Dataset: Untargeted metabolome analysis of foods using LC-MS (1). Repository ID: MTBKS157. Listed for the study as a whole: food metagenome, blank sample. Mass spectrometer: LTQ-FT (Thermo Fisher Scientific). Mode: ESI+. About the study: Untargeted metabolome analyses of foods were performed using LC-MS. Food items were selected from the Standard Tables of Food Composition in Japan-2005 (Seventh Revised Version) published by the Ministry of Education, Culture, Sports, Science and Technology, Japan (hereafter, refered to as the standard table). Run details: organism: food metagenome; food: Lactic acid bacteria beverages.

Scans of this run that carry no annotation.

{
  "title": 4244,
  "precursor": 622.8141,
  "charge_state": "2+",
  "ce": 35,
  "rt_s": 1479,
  "mz": [461.098, 499.861, 500.464, 501.093, 514.882, 515.551, 524.063, 541.934, 569.214, 572.130, 580.866, 581.707, 587.139, 596.113, 596.927, 605.090, 605.931, 614.043],
  "intensity": [16, 63, 33, 7, 63, 49, 5, 5, 5, 7, 9, 6, 13, 22, 5, 88, 13, 100]
}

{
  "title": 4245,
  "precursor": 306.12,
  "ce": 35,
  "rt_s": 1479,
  "mz": [150.937, 164.994, 200.922, 215.980, 242.106, 246.154, 253.099, 256.112, 260.245, 270.100, 271.025, 278.018, 278.712, 282.935, 288.100, 288.885, 299.949, 300.987],
  "intensity": [6, 5, 5, 11, 18, 11, 6, 6, 10, 9, 25, 12, 10, 7, 100, 67, 15, 9]
}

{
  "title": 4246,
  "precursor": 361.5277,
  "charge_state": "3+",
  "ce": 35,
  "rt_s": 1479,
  "mz": [219.181, 247.008, 333.777, 343.465, 349.825, 355.668, 376.973, 391.951, 400.879, 409.923, 418.940, 450.516, 461.085, 465.361, 466.103, 474.522, 483.356],
  "intensity": [13, 24, 21, 5, 100, 38, 44, 69, 76, 11, 9, 13, 7, 31, 12, 32, 5]
}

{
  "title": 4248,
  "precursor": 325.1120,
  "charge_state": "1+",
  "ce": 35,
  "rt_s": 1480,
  "mz": [212.149, 268.146, 269.211, 288.922],
  "intensity": [5, 100, 23, 5]
}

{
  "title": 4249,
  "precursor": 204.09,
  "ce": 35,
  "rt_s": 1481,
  "mz": [83.869, 96.009, 113.999, 125.907, 126.964, 138.001, 143.961, 144.968, 149.989, 156.061, 167.991, 186.034],
  "intensity": [4, 13, 63, 44, 12, 16, 65, 13, 8, 28, 100, 53]
}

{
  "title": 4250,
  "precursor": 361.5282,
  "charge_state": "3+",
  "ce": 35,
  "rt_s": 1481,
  "mz": [219.118, 247.097, 333.892, 343.870, 349.770, 355.624, 376.955, 391.871, 392.489, 400.896, 409.876, 450.321, 450.936, 465.533, 474.550],
  "intensity": [9, 22, 20, 4, 100, 36, 34, 47, 7, 62, 15, 9, 6, 56, 19]
}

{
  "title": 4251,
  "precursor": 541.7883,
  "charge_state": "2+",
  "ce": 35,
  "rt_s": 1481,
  "mz": [460.970, 500.004, 515.055, 523.996, 532.957],
  "intensity": [7, 35, 100, 41, 100]
}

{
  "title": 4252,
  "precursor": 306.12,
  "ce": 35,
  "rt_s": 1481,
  "mz": [157.099, 265.018, 269.944, 271.148, 288.272, 289.096],
  "intensity": [6, 38, 8, 33, 100, 71]
}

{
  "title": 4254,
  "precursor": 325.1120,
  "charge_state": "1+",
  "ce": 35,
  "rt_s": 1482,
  "mz": [268.200, 269.169],
  "intensity": [100, 24]
}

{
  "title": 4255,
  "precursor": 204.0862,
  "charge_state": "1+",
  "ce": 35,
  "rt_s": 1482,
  "mz": [83.870, 95.935, 113.981, 125.997, 127.011, 137.987, 143.987, 144.992, 149.944, 155.986, 161.929, 163.002, 167.980, 186.090, 187.057],
  "intensity": [6, 13, 57, 50, 9, 36, 66, 16, 8, 26, 4, 9, 100, 74, 10]
}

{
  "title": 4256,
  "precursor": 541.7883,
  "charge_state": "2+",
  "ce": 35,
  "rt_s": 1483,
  "mz": [461.094, 500.040, 515.125, 516.024, 524.119, 533.034],
  "intensity": [5, 30, 60, 5, 26, 100]
}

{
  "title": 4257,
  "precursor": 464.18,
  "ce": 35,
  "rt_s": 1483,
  "mz": [226.061, 226.954, 244.009, 297.129, 315.124, 410.005, 418.081, 429.336, 446.116, 447.099, 452.274, 454.489],
  "intensity": [8, 6, 85, 12, 100, 4, 5, 5, 24, 18, 10, 5]
}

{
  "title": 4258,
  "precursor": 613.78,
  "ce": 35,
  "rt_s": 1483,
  "mz": [409.111, 436.739, 452.270, 483.817, 499.773, 505.071, 505.871, 509.848, 515.388, 556.062, 560.912, 577.111, 578.058, 581.066, 585.511, 587.159, 595.960, 596.723, 601.147, 605.335],
  "intensity": [5, 8, 37, 6, 7, 19, 29, 8, 23, 10, 11, 7, 16, 8, 4, 13, 100, 6, 5, 40]
}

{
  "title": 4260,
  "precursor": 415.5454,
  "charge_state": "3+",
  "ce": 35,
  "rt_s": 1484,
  "mz": [355.648, 361.759, 397.582, 403.734, 499.961, 515.043, 523.906, 532.881, 533.503, 541.914],
  "intensity": [38, 14, 11, 100, 12, 10, 17, 45, 6, 39]
}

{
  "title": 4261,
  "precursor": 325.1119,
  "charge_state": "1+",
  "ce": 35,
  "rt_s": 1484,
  "mz": [268.140, 269.258, 288.893, 307.108],
  "intensity": [100, 19, 7, 5]
}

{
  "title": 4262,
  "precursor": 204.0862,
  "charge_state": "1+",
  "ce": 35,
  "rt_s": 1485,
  "mz": [95.867, 113.957, 126.005, 126.883, 137.946, 143.946, 145.003, 149.988, 155.924, 162.031, 167.983, 186.014, 187.049],
  "intensity": [15, 55, 33, 7, 24, 61, 6, 7, 19, 4, 100, 66, 14]
}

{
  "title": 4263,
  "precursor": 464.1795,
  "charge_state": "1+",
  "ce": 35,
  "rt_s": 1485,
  "mz": [226.120, 227.019, 244.116, 297.134, 315.113, 444.852, 446.126, 447.208, 451.410, 452.108, 454.528],
  "intensity": [6, 6, 73, 10, 100, 7, 26, 14, 4, 6, 7]
}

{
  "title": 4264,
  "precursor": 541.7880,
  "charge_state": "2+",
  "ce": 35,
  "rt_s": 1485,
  "mz": [500.068, 515.093, 515.917, 523.878, 524.487, 533.029],
  "intensity": [31, 50, 7, 18, 14, 100]
}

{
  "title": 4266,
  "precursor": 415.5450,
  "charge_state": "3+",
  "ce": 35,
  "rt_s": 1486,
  "mz": [311.675, 355.656, 361.597, 381.830, 391.640, 397.652, 403.740, 460.836, 499.848, 514.990, 523.848, 532.827, 533.481, 541.861, 542.509],
  "intensity": [6, 35, 14, 4, 5, 15, 100, 4, 9, 11, 14, 33, 5, 37, 8]
}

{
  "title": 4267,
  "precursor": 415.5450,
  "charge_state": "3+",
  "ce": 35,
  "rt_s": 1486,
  "mz": [355.695, 359.862, 361.717, 391.899, 397.744, 403.770, 404.531, 500.083, 515.001, 523.989, 533.082, 542.100],
  "intensity": [46, 9, 18, 4, 15, 100, 8, 14, 15, 14, 52, 40]
}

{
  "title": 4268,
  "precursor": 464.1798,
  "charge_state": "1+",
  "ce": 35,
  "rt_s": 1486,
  "mz": [226.140, 227.077, 244.019, 297.116, 315.099, 428.230, 446.113, 447.370, 452.727],
  "intensity": [7, 6, 74, 12, 100, 5, 22, 7, 4]
}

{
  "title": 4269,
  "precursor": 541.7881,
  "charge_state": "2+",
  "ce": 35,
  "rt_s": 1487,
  "mz": [500.116, 515.106, 524.084, 524.820, 533.036],
  "intensity": [29, 61, 30, 5, 100]
}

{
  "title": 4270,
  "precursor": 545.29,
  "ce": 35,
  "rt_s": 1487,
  "mz": [230.138, 316.160, 331.211, 527.324, 528.085],
  "intensity": [10, 15, 23, 100, 6]
}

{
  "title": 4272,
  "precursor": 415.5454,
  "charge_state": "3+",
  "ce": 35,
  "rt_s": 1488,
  "mz": [349.682, 355.600, 361.658, 391.726, 397.718, 403.713, 490.873, 499.957, 515.034, 523.899, 532.903, 541.794, 542.495],
  "intensity": [7, 27, 13, 5, 19, 100, 5, 12, 13, 10, 36, 33, 6]
}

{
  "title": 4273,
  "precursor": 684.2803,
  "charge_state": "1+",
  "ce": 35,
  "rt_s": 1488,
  "mz": [286.807, 422.388, 450.188, 491.389, 506.008, 515.891, 526.155, 533.261, 534.304, 551.239, 648.473, 649.221, 666.262, 667.534],
  "intensity": [6, 6, 22, 6, 4, 6, 5, 35, 11, 89, 6, 4, 100, 6]
}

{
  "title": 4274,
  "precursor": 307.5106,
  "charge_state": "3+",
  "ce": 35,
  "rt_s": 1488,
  "mz": [219.059, 247.049, 295.961, 329.297, 337.913, 402.872, 411.494],
  "intensity": [4, 6, 6, 6, 36, 13, 100]
}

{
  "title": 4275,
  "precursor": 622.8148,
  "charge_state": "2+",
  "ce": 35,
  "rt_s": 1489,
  "mz": [458.310, 460.777, 467.310, 499.990, 514.870, 515.500, 541.893, 554.036, 568.910, 572.161, 576.513, 579.897, 580.811, 582.737, 586.071, 586.886, 587.527, 596.018, 605.079, 614.071, 720.213, 737.942],
  "intensity": [6, 7, 15, 55, 46, 25, 7, 14, 5, 6, 5, 11, 17, 6, 6, 6, 7, 38, 100, 32, 11, 9]
}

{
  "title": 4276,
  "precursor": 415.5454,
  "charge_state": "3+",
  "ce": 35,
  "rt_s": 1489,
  "mz": [355.798, 359.798, 361.715, 397.639, 403.812, 467.047, 499.809, 500.549, 515.150, 523.878, 533.032, 542.032],
  "intensity": [37, 6, 10, 19, 100, 11, 6, 6, 13, 12, 43, 47]
}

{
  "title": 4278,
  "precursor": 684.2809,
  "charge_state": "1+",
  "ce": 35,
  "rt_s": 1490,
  "mz": [287.070, 422.350, 450.247, 515.350, 516.247, 523.391, 526.277, 533.287, 534.307, 551.226, 648.338, 666.306],
  "intensity": [4, 7, 40, 5, 12, 4, 8, 52, 10, 99, 6, 100]
}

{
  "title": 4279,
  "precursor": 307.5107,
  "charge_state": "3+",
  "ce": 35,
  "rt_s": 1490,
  "mz": [219.134, 247.042, 295.836, 329.168, 337.926, 402.867, 411.471],
  "intensity": [6, 6, 7, 7, 45, 16, 100]
}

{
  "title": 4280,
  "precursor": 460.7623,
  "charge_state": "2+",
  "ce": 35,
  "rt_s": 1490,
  "mz": [219.127, 246.979, 337.867, 345.521, 402.877, 403.989, 411.337, 411.966, 443.296, 452.295, 452.976, 489.376, 617.357, 657.424, 658.471, 674.477, 675.563, 689.647, 770.721, 788.607, 789.544, 821.509],
  "intensity": [20, 10, 36, 5, 5, 5, 44, 19, 17, 86, 27, 15, 5, 20, 6, 100, 24, 9, 6, 22, 10, 6]
}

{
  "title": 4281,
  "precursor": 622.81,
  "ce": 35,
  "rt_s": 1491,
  "mz": [466.984, 467.654, 491.994, 499.758, 500.399, 515.103, 539.439, 541.285, 541.974, 561.973, 568.867, 570.376, 576.056, 576.853, 580.061, 583.159, 596.387, 604.122, 605.122, 608.973, 610.337, 614.013],
  "intensity": [14, 8, 8, 36, 7, 100, 10, 16, 9, 20, 8, 23, 14, 9, 14, 15, 7, 6, 65, 11, 28, 16]
}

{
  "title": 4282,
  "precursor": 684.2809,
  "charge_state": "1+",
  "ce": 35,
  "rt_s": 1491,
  "mz": [269.100, 286.985, 405.476, 422.153, 423.183, 432.454, 433.372, 450.226, 451.225, 516.121, 517.116, 523.493, 526.403, 533.287, 534.392, 535.315, 551.290, 552.258, 666.424, 667.383, 673.040],
  "intensity": [4, 5, 5, 7, 8, 7, 4, 38, 26, 12, 5, 5, 6, 51, 33, 5, 100, 60, 81, 64, 4]
}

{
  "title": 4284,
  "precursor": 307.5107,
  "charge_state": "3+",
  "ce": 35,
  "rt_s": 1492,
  "mz": [219.150, 295.964, 329.425, 337.883, 403.021, 411.530],
  "intensity": [5, 4, 10, 50, 13, 100]
}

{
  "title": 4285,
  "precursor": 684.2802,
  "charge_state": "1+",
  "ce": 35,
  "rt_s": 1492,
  "mz": [287.118, 398.193, 422.243, 450.221, 515.202, 516.291, 523.401, 526.149, 533.231, 534.310, 551.363, 648.379, 666.290],
  "intensity": [4, 4, 10, 39, 5, 13, 4, 6, 42, 8, 100, 6, 97]
}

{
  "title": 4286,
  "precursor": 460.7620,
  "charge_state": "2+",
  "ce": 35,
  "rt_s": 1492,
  "mz": [219.121, 247.031, 337.929, 394.960, 402.817, 403.830, 411.510, 443.609, 452.473, 489.319, 542.454, 657.600, 658.592, 674.490, 675.543, 689.479, 770.504, 788.550, 789.624],
  "intensity": [12, 13, 20, 7, 5, 6, 47, 17, 100, 10, 5, 16, 6, 81, 21, 7, 5, 16, 7]
}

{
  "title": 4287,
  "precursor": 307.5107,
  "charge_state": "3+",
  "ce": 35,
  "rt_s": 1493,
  "mz": [219.164, 247.073, 296.019, 301.975, 329.231, 337.895, 402.915, 411.471, 412.404],
  "intensity": [4, 6, 6, 4, 5, 44, 11, 100, 7]
}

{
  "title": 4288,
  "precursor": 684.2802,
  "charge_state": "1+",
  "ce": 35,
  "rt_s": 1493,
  "mz": [287.093, 398.187, 422.358, 432.271, 433.315, 450.176, 451.187, 515.445, 516.263, 517.295, 523.366, 533.272, 534.261, 551.215, 552.327, 648.606, 666.355, 667.331],
  "intensity": [9, 4, 10, 4, 5, 47, 24, 5, 11, 5, 5, 46, 34, 100, 65, 5, 98, 75]
}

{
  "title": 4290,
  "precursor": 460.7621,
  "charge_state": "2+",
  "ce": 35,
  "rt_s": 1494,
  "mz": [219.088, 240.382, 247.137, 337.811, 394.829, 404.056, 411.420, 432.330, 452.489, 453.110, 489.389, 542.349, 561.667, 617.560, 657.579, 658.525, 674.492, 675.353, 689.641, 788.590, 807.648],
  "intensity": [15, 4, 22, 32, 8, 11, 56, 9, 100, 7, 14, 4, 5, 6, 18, 5, 82, 32, 9, 29, 4]
}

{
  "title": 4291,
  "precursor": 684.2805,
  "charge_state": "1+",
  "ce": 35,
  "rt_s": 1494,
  "mz": [287.024, 398.137, 422.185, 423.259, 450.235, 451.229, 516.348, 517.324, 526.211, 527.246, 533.225, 534.231, 535.406, 551.283, 552.242, 648.315, 666.339, 667.313],
  "intensity": [7, 6, 10, 5, 44, 19, 12, 6, 6, 4, 54, 30, 6, 100, 63, 6, 99, 66]
}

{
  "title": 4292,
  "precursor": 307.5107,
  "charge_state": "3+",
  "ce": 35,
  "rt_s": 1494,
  "mz": [219.087, 247.069, 296.098, 329.392, 337.909, 402.927, 411.489, 412.445],
  "intensity": [5, 6, 7, 4, 47, 12, 100, 7]
}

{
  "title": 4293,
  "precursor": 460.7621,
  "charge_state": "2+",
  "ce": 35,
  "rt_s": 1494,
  "mz": [219.158, 247.084, 337.940, 402.844, 403.990, 411.524, 443.522, 444.539, 452.450, 453.369, 489.367, 542.416, 657.461, 658.420, 674.447, 675.434, 689.473, 690.535, 770.581, 788.557, 789.663, 821.615],
  "intensity": [14, 16, 29, 6, 8, 45, 19, 5, 100, 10, 14, 7, 20, 6, 81, 20, 7, 5, 5, 20, 9, 5]
}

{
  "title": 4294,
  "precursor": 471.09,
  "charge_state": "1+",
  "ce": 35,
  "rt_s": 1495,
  "mz": [308.344, 309.050, 313.181, 345.205, 362.319, 408.492, 409.849, 421.976, 422.867, 434.064, 434.933, 444.711, 446.712, 448.346, 451.677, 452.314, 453.351, 455.370, 456.027, 458.730, 461.312, 462.221],
  "intensity": [12, 27, 7, 8, 7, 10, 8, 16, 10, 9, 15, 7, 6, 14, 5, 100, 30, 5, 6, 37, 6, 30]
}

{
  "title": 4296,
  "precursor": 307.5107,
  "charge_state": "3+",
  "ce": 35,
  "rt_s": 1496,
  "mz": [219.165, 247.087, 295.868, 301.846, 329.372, 337.928, 402.949, 403.938, 411.527, 412.408],
  "intensity": [4, 6, 5, 5, 7, 48, 14, 5, 100, 8]
}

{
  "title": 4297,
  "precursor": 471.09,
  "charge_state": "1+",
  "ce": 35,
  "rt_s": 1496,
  "mz": [306.107, 308.222, 309.175, 345.154, 366.102, 368.909, 408.292, 416.038, 417.239, 420.395, 421.827, 430.880, 432.780, 434.302, 435.156, 443.049, 443.909, 452.305, 453.408, 457.539, 458.302, 459.050],
  "intensity": [5, 9, 25, 11, 7, 5, 8, 9, 14, 8, 17, 9, 6, 14, 20, 6, 6, 100, 52, 15, 9, 5]
}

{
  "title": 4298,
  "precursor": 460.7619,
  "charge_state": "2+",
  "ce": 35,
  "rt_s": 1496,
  "mz": [219.183, 246.980, 337.846, 338.956, 411.508, 443.206, 449.938, 452.540, 489.337, 542.360, 543.465, 561.414, 657.448, 658.538, 674.477, 675.441, 788.562, 789.774, 804.477],
  "intensity": [14, 15, 26, 5, 35, 7, 5, 100, 10, 6, 5, 4, 19, 5, 63, 21, 12, 5, 5]
}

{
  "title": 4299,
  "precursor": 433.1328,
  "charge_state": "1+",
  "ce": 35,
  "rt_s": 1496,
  "mz": [271.023, 277.019, 300.308, 305.135, 307.075, 337.060, 344.339, 360.933, 368.834, 379.668, 386.870, 388.214, 397.047, 406.280, 409.316, 413.181, 415.212, 420.784, 423.757, 424.372, 424.978],
  "intensity": [39, 6, 6, 16, 11, 11, 9, 10, 10, 8, 6, 5, 100, 23, 10, 17, 72, 11, 14, 12, 6]
}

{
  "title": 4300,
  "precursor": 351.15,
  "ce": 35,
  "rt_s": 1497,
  "mz": [166.092, 168.144, 186.049, 261.229, 331.059, 332.737, 333.358, 334.269],
  "intensity": [38, 8, 100, 4, 8, 11, 14, 13]
}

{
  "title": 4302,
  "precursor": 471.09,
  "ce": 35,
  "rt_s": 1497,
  "mz": [306.338, 309.093, 345.105, 377.972, 389.257, 397.072, 405.091, 408.202, 409.317, 410.212, 411.928, 417.439, 419.741, 421.867, 422.511, 434.362, 435.288, 452.228, 453.364, 458.783, 461.985],
  "intensity": [6, 33, 10, 22, 10, 8, 10, 5, 4, 5, 6, 14, 10, 17, 12, 29, 27, 100, 38, 6, 4]
}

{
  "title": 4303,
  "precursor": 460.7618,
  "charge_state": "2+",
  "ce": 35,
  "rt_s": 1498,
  "mz": [219.230, 247.084, 304.251, 329.456, 337.817, 394.655, 403.049, 411.372, 412.326, 416.547, 443.554, 452.438, 453.492, 489.319, 543.356, 617.680, 657.530, 658.430, 674.428, 675.548, 788.586, 804.416],
  "intensity": [6, 15, 8, 9, 29, 11, 9, 33, 9, 6, 15, 100, 11, 12, 6, 6, 19, 10, 83, 14, 21, 9]
}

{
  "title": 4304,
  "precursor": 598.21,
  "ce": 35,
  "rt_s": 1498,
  "mz": [239.270, 243.161, 253.007, 271.141, 289.027, 367.965, 432.818, 485.443, 504.067, 508.319, 516.707, 525.395, 533.574, 541.573, 542.339, 547.887, 565.669, 566.357, 579.428, 582.909, 584.406, 589.737],
  "intensity": [9, 6, 6, 100, 10, 6, 45, 31, 12, 11, 6, 13, 18, 21, 11, 10, 17, 15, 20, 14, 6, 43]
}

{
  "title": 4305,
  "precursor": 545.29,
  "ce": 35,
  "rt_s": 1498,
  "mz": [230.210, 316.229, 331.165, 527.428, 528.281],
  "intensity": [10, 14, 27, 100, 5]
}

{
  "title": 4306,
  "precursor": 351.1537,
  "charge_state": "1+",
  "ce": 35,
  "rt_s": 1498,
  "mz": [120.010, 166.056, 168.082, 186.045, 315.190, 321.794, 333.251, 334.315],
  "intensity": [4, 20, 6, 100, 7, 4, 26, 9]
}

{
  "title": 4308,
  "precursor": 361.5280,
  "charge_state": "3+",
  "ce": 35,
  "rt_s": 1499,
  "mz": [219.187, 247.080, 311.787, 326.043, 333.644, 343.420, 344.097, 349.743, 352.747, 376.874, 391.856, 400.884, 409.897, 418.792, 450.352, 461.011, 465.443, 474.280, 483.369, 492.697],
  "intensity": [14, 20, 54, 5, 16, 22, 8, 100, 4, 24, 47, 53, 45, 10, 10, 6, 36, 18, 8, 6]
}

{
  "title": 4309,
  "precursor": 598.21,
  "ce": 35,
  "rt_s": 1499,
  "mz": [226.207, 271.018, 405.837, 426.945, 432.942, 450.899, 485.721, 490.141, 502.490, 517.200, 525.971, 533.203, 541.901, 554.739, 562.240, 575.866, 578.529, 580.539, 584.728, 585.453, 587.090, 589.265],
  "intensity": [8, 100, 9, 6, 59, 7, 25, 6, 9, 6, 11, 6, 24, 9, 7, 7, 6, 10, 10, 12, 7, 19]
}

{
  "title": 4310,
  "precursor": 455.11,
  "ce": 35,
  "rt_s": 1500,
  "mz": [275.108, 293.122, 328.319, 329.144, 395.045, 427.291, 437.321],
  "intensity": [19, 100, 6, 76, 5, 11, 23]
}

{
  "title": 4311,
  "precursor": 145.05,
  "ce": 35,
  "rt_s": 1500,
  "mz": [98.910, 126.880],
  "intensity": [30, 100]
}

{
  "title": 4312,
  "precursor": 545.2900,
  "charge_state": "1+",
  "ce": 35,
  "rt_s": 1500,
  "mz": [215.210, 230.039, 314.235, 316.257, 331.186, 527.426, 533.326, 536.155],
  "intensity": [4, 8, 4, 12, 17, 100, 6, 6]
}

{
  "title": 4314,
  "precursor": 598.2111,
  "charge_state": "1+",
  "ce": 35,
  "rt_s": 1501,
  "mz": [271.025, 432.349, 433.010, 475.239, 485.497, 501.162, 508.237, 510.296, 516.498, 525.454, 531.024, 541.934, 549.400, 567.169, 576.797, 579.391, 580.332, 583.504, 587.263, 588.409, 589.885],
  "intensity": [100, 16, 59, 5, 21, 4, 5, 10, 6, 10, 6, 14, 10, 10, 4, 5, 16, 8, 6, 5, 10]
}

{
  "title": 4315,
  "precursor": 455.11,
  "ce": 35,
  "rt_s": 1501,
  "mz": [275.093, 293.112, 294.167, 311.167, 328.199, 329.157, 427.273, 437.469],
  "intensity": [23, 100, 5, 5, 7, 65, 12, 21]
}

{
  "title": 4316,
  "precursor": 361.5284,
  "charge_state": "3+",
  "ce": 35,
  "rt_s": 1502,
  "mz": [218.978, 247.021, 307.648, 311.697, 325.885, 333.524, 334.136, 343.605, 349.654, 350.617, 355.682, 376.792, 391.806, 400.964, 409.856, 418.820, 450.389, 461.018, 465.464, 474.448, 483.420, 492.283],
  "intensity": [13, 26, 4, 60, 5, 16, 7, 35, 100, 6, 7, 33, 54, 52, 28, 18, 13, 6, 37, 25, 10, 7]
}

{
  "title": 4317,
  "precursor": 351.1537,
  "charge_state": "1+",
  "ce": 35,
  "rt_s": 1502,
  "mz": [119.996, 166.101, 168.045, 185.985, 315.180, 330.776, 333.184, 334.261],
  "intensity": [5, 33, 6, 100, 5, 10, 12, 8]
}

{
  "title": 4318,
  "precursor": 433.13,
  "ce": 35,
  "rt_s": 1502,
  "mz": [127.105, 268.197, 270.952, 276.925, 306.856, 333.256, 336.245, 360.262, 361.355, 368.731, 369.336, 375.051, 381.472, 383.738, 395.351, 396.904, 404.734, 409.033, 414.206, 415.376, 420.831, 423.876],
  "intensity": [17, 13, 100, 5, 27, 10, 16, 30, 7, 11, 5, 12, 7, 12, 6, 65, 6, 32, 13, 24, 11, 9]
}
